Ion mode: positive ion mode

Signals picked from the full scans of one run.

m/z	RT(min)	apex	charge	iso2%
750.405	2.41	1.0e4	3	-
458.438	2.41	1.0e4	-	-
572.544	2.41	1.0e4	2	-
447.257	2.41	1.0e4	-	-
590.302	2.41	9.1e3	-	-
458.240	2.41	8.1e3	1	-
451.451	2.41	7.8e3	-	-
458.640	2.41	7.4e3	-	-
465.274	2.41	7.2e3	3	-
590.052	2.41	7.1e3	2	-
444.755	2.41	6.3e3	2	-
437.569	2.42	4.3e4	3	-
655.850	2.42	3.2e4	2	-
262.146	2.42	2.5e4	-	-
368.229	2.42	2.1e4	1	-
596.322	2.42	2.0e4	2	-
132.102	2.42	1.9e4	-	-
269.160	2.42	1.7e4	-	-
244.117	2.42	1.6e4	-	-
450.218	2.42	1.5e4	-	-
184.619	2.42	1.0e4	-	-
299.090	2.42	9.9e3	-	-
672.349	2.42	9.2e3	2	-
259.143	2.42	8.4e3	-	-
431.565	2.42	7.7e3	3	-
674.822	2.42	6.4e3	2	-
448.571	2.42	3.4e4	3	-
442.563	2.42	1.6e4	1	-
578.309	2.42	8.8e3	2	-
362.189	2.42	8.4e3	-	-
390.196	2.42	7.3e3	-	-
429.234	2.42	6.8e3	1	-
461.221	2.42	6.4e3	3	-
546.303	2.42	6.0e3	-	-
231.169	2.43	2.5e4	-	-
530.288	2.43	1.9e4	3	-
265.143	2.43	1.1e4	-	-
397.970	2.43	1.0e4	2	-
601.319	2.43	9.1e3	1	-
568.282	2.43	7.2e3	-	-
572.289	2.43	1.6e4	3	-
429.470	2.43	1.2e4	2	-
429.721	2.43	1.1e4	-	-
505.277	2.43	1.1e4	-	-
398.222	2.43	1.0e4	-	-
505.618	2.43	9.1e3	-	-
549.755	2.43	6.2e3	2	-
283.175	2.44	1.8e4	1	-
372.460	2.45	1.1e4	-	-
496.276	2.45	1.0e4	3	-
372.710	2.45	1.0e4	-	-
316.212	2.45	2.3e4	1	-
324.138	2.45	1.4e4	1	-
368.125	2.45	1.3e4	-	-
160.986	2.45	9.9e3	-	-
403.887	2.45	7.2e3	3	-
548.949	2.46	1.2e4	3	-
382.161	2.46	1.9e4	1	-
460.173	2.46	7.4e3	3	-
486.289	2.46	6.7e3	-	-
319.130	2.46	6.1e3	-	-
447.524	2.47	3.5e4	3	-
674.686	2.47	2.0e4	3	-
421.710	2.47	1.8e4	2	-
507.019	2.47	1.7e4	-	-
436.196	2.47	1.6e4	1	10
405.617	2.47	1.5e4	-	-
516.006	2.47	1.3e4	2	-
418.728	2.47	1.1e4	2	-
670.782	2.47	8.9e3	2	-
413.007	2.47	8.7e3	-	-
336.147	2.47	8.4e3	-	-
442.198	2.47	7.5e3	-	-
461.249	2.48	3.1e4	3	-
405.417	2.48	2.5e4	-	-
488.282	2.48	2.3e4	1	-
405.219	2.48	2.3e4	-	-
691.367	2.48	1.8e4	2	-
309.173	2.48	1.7e4	2	-
417.245	2.48	1.7e4	2	-
454.727	2.48	1.6e4	2	-
515.757	2.48	1.3e4	2	-
686.290	2.48	1.1e4	-	-
473.900	2.48	9.6e3	3	-
300.662	2.48	9.0e3	-	-
363.143	2.48	8.7e3	-	-
725.272	2.48	7.5e3	2	-
389.555	2.48	6.9e3	3	-
717.288	2.48	6.8e3	2	-
413.209	2.48	6.6e3	-	-
687.670	2.48	6.6e3	3	-
547.947	2.48	6.2e3	3	-
379.166	2.48	6.2e3	2	-
353.655	2.48	3.6e4	2	-
353.906	2.48	2.5e4	-	-
706.299	2.48	2.3e4	2	-
617.327	2.48	2.0e4	1	-
483.851	2.48	1.6e4	3	-
443.690	2.48	1.6e4	2	-
479.205	2.48	1.5e4	2	-
465.878	2.48	1.5e4	3	-
166.086	2.48	1.2e4	-	-
304.160	2.48	1.0e4	-	-
120.080	2.48	1.0e4	-	-
458.772	2.48	9.9e3	3	-
698.318	2.48	9.6e3	2	-
294.145	2.48	8.2e3	-	-
478.526	2.48	7.1e3	3	-
452.548	2.48	6.2e3	-	-
363.393	2.48	6.2e3	-	-
477.560	2.49	1.6e4	3	-
534.742	2.49	1.1e4	2	-
535.750	2.49	7.2e3	2	-
160.041	2.49	7.1e3	-	-
314.117	2.49	6.5e3	-	-
295.575	2.49	1.9e4	2	-
590.141	2.49	1.7e4	1	-
407.151	2.49	9.6e3	2	-
384.771	2.49	7.8e3	-	-
350.873	2.49	6.1e3	3	-
174.021	2.50	2.8e4	1	-
522.289	2.50	2.5e4	2	-
520.242	2.50	1.9e4	3	-
289.122	2.50	1.5e4	1	-
760.884	2.50	1.3e4	2	-
370.204	2.50	1.0e4	3	-
286.175	2.50	9.5e3	-	-
467.262	2.50	9.2e3	3	-
775.348	2.50	7.8e3	1	-
465.233	2.50	4.5e4	-	-
460.241	2.50	2.3e4	-	-
128.019	2.50	1.4e4	-	-
268.660	2.50	1.3e4	-	-
466.229	2.50	9.8e3	-	-
454.247	2.50	6.6e3	-	-
208.097	2.51	9.8e3	-	-
254.102	2.51	8.8e3	-	-
269.126	2.51	2.3e4	-	-
344.181	2.51	1.7e4	-	-
213.985	2.52	4.5e4	-	-
241.981	2.52	3.4e4	-	-
198.940	2.52	1.6e4	-	-
136.076	2.52	9.5e3	-	-
194.153	2.52	9.2e3	-	-
231.908	2.52	9.0e3	-	-
280.097	2.52	8.3e3	-	-
585.374	2.52	7.6e3	-	-
429.204	2.53	2.7e4	-	-
617.324	2.53	1.5e4	-	-
484.603	2.53	9.3e3	-	-
548.531	2.53	8.1e3	3	-
745.379	2.53	6.8e3	-	-
541.204	2.53	6.3e3	-	-
517.911	2.53	3.5e4	3	-
784.342	2.53	3.3e4	2	-
535.882	2.53	3.3e4	3	-
402.167	2.53	2.2e4	-	-
776.359	2.53	2.0e4	2	-
490.210	2.53	1.8e4	3	-
488.283	2.53	1.8e4	1	-
402.414	2.53	1.7e4	-	-
388.682	2.53	1.4e4	2	-
530.561	2.53	1.4e4	3	-
388.935	2.53	1.4e4	2	-
393.429	2.53	1.3e4	2	-
803.314	2.53	1.2e4	2	-
417.244	2.53	1.0e4	1	-
795.333	2.53	9.7e3	2	-
521.734	2.53	8.9e3	2	-
528.557	2.53	8.5e3	3	-
402.663	2.53	7.9e3	-	-
279.092	2.53	7.5e3	-	-
622.293	2.53	6.7e3	-	-
543.206	2.53	6.6e3	3	-
300.190	2.53	6.5e3	-	-
842.381	2.53	6.3e3	1	-
396.671	2.53	6.3e3	-	-
594.805	2.54	1.5e4	2	-
166.085	2.54	1.0e4	-	-
409.523	2.54	7.8e3	3	-
263.138	2.54	6.6e3	-	-
551.282	2.54	6.5e3	2	-
560.256	2.54	6.5e3	-	-
415.880	2.55	2.9e4	3	-
130.158	2.55	6.1e3	-	-
327.202	2.56	2.7e4	1	-
344.227	2.56	1.7e4	1	-
167.012	2.56	1.2e4	-	-
471.218	2.56	1.0e4	1	-
481.224	2.56	4.0e4	2	-
333.800	2.56	7.9e3	3	-
469.759	2.56	7.6e3	2	-
366.164	2.56	7.0e3	-	-
519.249	2.57	2.4e4	2	-
359.151	2.57	7.9e3	3	-
470.010	2.57	7.7e3	2	-
552.265	2.57	6.7e3	-	-
378.160	2.57	3.4e4	3	-
373.280	2.57	1.8e4	1	-
566.735	2.57	1.5e4	2	-
390.807	2.57	7.4e3	3	-
229.133	2.58	1.9e4	-	-
153.997	2.58	1.1e4	-	-
172.006	2.58	1.0e4	-	-
403.197	2.58	2.9e4	-	-
358.197	2.58	2.9e4	-	-
474.497	2.58	8.5e3	-	-
341.113	2.58	7.8e3	-	-
272.936	2.58	6.1e3	-	-
443.255	2.59	3.5e4	2	-
469.726	2.59	1.5e4	-	-
625.631	2.59	8.8e3	3	-
377.551	2.59	8.7e3	3	-
341.118	2.59	7.8e3	-	-
326.206	2.59	6.4e3	-	-
402.169	2.59	4.4e4	-	-
612.982	2.59	3.3e4	3	-
602.253	2.59	3.1e4	2	-
246.170	2.59	2.4e4	1	-
469.474	2.59	1.7e4	-	-
402.506	2.59	1.6e4	-	-
414.488	2.59	1.5e4	3	-
396.510	2.59	1.1e4	3	-
301.632	2.59	9.7e3	-	-
583.525	2.59	8.7e3	-	-
621.223	2.59	8.1e3	-	-
295.166	2.59	7.0e3	-	-
455.737	2.59	6.5e3	-	-
491.267	2.59	6.1e3	-	-
269.079	2.60	1.3e4	-	-
144.102	2.60	1.3e4	-	-
666.201	2.60	1.2e4	-	-
456.234	2.60	1.2e4	2	-
627.998	2.60	1.1e4	-	-
627.832	2.60	9.2e3	3	-
135.044	2.60	8.0e3	-	-
287.090	2.60	7.2e3	-	-
538.427	2.60	6.4e3	-	-
578.184	2.60	5.0e4	2	-
578.558	2.60	5.0e4	-	-
924.681	2.60	4.4e4	-	-
770.401	2.60	4.2e4	-	-
924.883	2.60	3.8e4	-	-
679.213	2.60	3.6e4	-	-
924.478	2.60	3.5e4	1	-
792.079	2.60	3.2e4	-	-
661.343	2.60	3.1e4	-	-
679.355	2.60	3.0e4	-	-
925.081	2.60	2.7e4	-	-
777.060	2.60	2.5e4	-	-
791.912	2.60	2.3e4	3	-
578.056	2.60	2.2e4	-	-
792.413	2.60	2.0e4	-	-
776.894	2.60	1.9e4	3	-
679.498	2.60	1.7e4	-	-
777.398	2.60	1.7e4	-	-
594.313	2.60	1.6e4	-	-
925.278	2.60	1.5e4	-	-
594.437	2.60	1.5e4	-	-
666.192	2.60	1.4e4	-	-
678.780	2.60	1.3e4	1	-
932.269	2.60	1.3e4	-	-
710.080	2.60	1.3e4	-	-
932.467	2.60	1.3e4	-	-
212.089	2.60	1.3e4	-	-
666.341	2.60	1.2e4	-	-
924.276	2.60	1.2e4	-	-
666.055	2.60	1.1e4	-	-
679.639	2.60	1.0e4	-	-
932.065	2.60	9.9e3	-	-
950.288	2.60	9.5e3	-	-
932.670	2.60	8.9e3	-	-
776.725	2.60	8.6e3	1	-
828.090	2.60	8.3e3	3	-
791.739	2.60	8.0e3	-	-
798.401	2.60	6.9e3	-	-
950.692	2.60	6.6e3	-	-
783.230	2.60	6.3e3	-	-
679.067	2.61	4.0e4	-	-
678.928	2.61	3.2e4	-	-
670.923	2.61	3.2e4	-	-
671.070	2.61	2.8e4	-	-
782.575	2.61	2.5e4	-	-
671.209	2.61	2.0e4	-	-
670.779	2.61	2.0e4	1	-
749.393	2.61	1.7e4	-	-
782.407	2.61	1.7e4	3	-
578.806	2.61	1.6e4	-	-
642.626	2.61	1.6e4	-	-
782.911	2.61	1.5e4	-	-
545.291	2.61	1.4e4	-	-
709.936	2.61	1.4e4	-	-
749.229	2.61	1.3e4	3	-
587.185	2.61	1.2e4	-	-
671.350	2.61	1.2e4	-	-
587.311	2.61	1.1e4	-	-
594.565	2.61	1.1e4	-	-
587.065	2.61	1.1e4	-	-
670.637	2.61	9.6e3	-	-
709.795	2.61	8.8e3	-	-
671.496	2.61	7.8e3	-	-
666.486	2.61	7.6e3	-	-
938.886	2.61	7.2e3	-	-
792.740	2.61	7.0e3	-	-
578.929	2.61	6.8e3	-	-
562.170	2.61	6.6e3	2	-
950.085	2.61	6.6e3	-	-
939.086	2.61	6.6e3	-	-
642.194	2.61	6.6e3	-	-
562.548	2.61	6.5e3	-	-
827.927	2.61	6.4e3	3	-
774.394	2.61	6.3e3	2	-
547.180	2.61	6.2e3	-	-
207.149	2.61	3.7e4	1	-
642.481	2.61	1.7e4	-	-
642.338	2.61	1.5e4	-	-
458.307	2.61	1.3e4	-	-
749.726	2.61	1.1e4	-	-
642.768	2.61	1.1e4	-	-
652.802	2.61	9.5e3	2	-
710.221	2.61	9.4e3	-	-
562.295	2.61	9.4e3	-	-
255.945	2.61	9.2e3	-	-
573.755	2.61	7.7e3	-	-
562.428	2.61	7.4e3	-	-
950.490	2.61	7.3e3	-	-
327.209	2.61	6.4e3	-	-
710.371	2.61	6.3e3	-	-
644.832	2.61	6.2e3	-	-
403.894	2.62	3.4e4	-	-
423.726	2.62	1.1e4	2	-
404.559	2.62	6.6e3	-	-
605.328	2.62	4.4e4	2	-
416.541	2.62	1.4e4	3	-
397.887	2.62	1.3e4	3	-
609.279	2.62	1.1e4	2	-
401.226	2.62	1.1e4	3	-
594.813	2.62	7.9e3	-	-
624.307	2.62	6.2e3	2	-
586.332	2.63	2.8e4	2	-
608.314	2.63	2.4e4	2	-
597.321	2.63	1.4e4	2	-
456.847	2.63	1.0e4	-	-
396.548	2.63	6.7e3	3	-
457.046	2.63	6.3e3	-	-
485.725	2.63	2.5e4	-	-
485.481	2.63	2.1e4	2	-
476.746	2.63	1.9e4	-	-
486.267	2.63	1.0e4	3	-
646.628	2.63	8.6e3	3	-
646.771	2.63	7.7e3	-	-
565.928	2.63	7.2e3	-	-
456.648	2.63	7.2e3	-	-
388.583	2.63	7.0e3	-	-
642.811	2.63	6.4e3	2	-
646.487	2.63	6.4e3	-	-
754.397	2.63	6.3e3	-	-
184.003	2.64	9.6e3	-	-
320.124	2.64	7.1e3	-	-
754.230	2.64	6.8e3	-	-
388.782	2.64	6.8e3	-	-
325.836	2.64	3.4e4	-	-
725.402	2.64	3.4e4	2	-
363.206	2.64	2.8e4	2	-
483.940	2.64	2.7e4	3	-
363.455	2.64	2.2e4	-	-
246.170	2.64	1.3e4	-	-
421.753	2.64	1.0e4	2	-
562.614	2.64	9.8e3	-	-
736.389	2.64	9.1e3	2	-
758.366	2.64	6.5e3	2	-
325.842	2.65	3.8e4	-	-
325.673	2.65	3.4e4	3	-
391.206	2.65	2.4e4	-	-
650.332	2.65	1.4e4	3	-
488.753	2.65	1.2e4	-	-
497.739	2.65	1.0e4	-	-
326.176	2.65	9.3e3	-	-
497.488	2.65	8.6e3	2	-
398.395	2.65	7.9e3	-	-
391.408	2.65	6.8e3	-	-
451.485	2.65	6.3e3	-	-
332.216	2.65	1.6e4	1	-
538.944	2.65	1.2e4	3	-
478.265	2.65	8.7e3	3	-
201.123	2.65	8.4e3	-	-
393.208	2.66	3.6e4	-	-
388.253	2.66	2.6e4	1	-
371.227	2.66	1.5e4	1	-
160.041	2.66	8.4e3	-	-
593.906	2.66	7.4e3	-	-
305.167	2.66	6.8e3	-	-
372.098	2.66	6.1e3	-	-
594.107	2.66	6.0e3	-	-
599.389	2.67	6.4e3	-	-
509.236	2.67	2.3e4	2	-
352.476	2.67	1.1e4	3	-
528.205	2.67	6.8e3	2	-
376.155	2.68	1.1e4	3	-
624.325	2.68	6.7e3	-	-
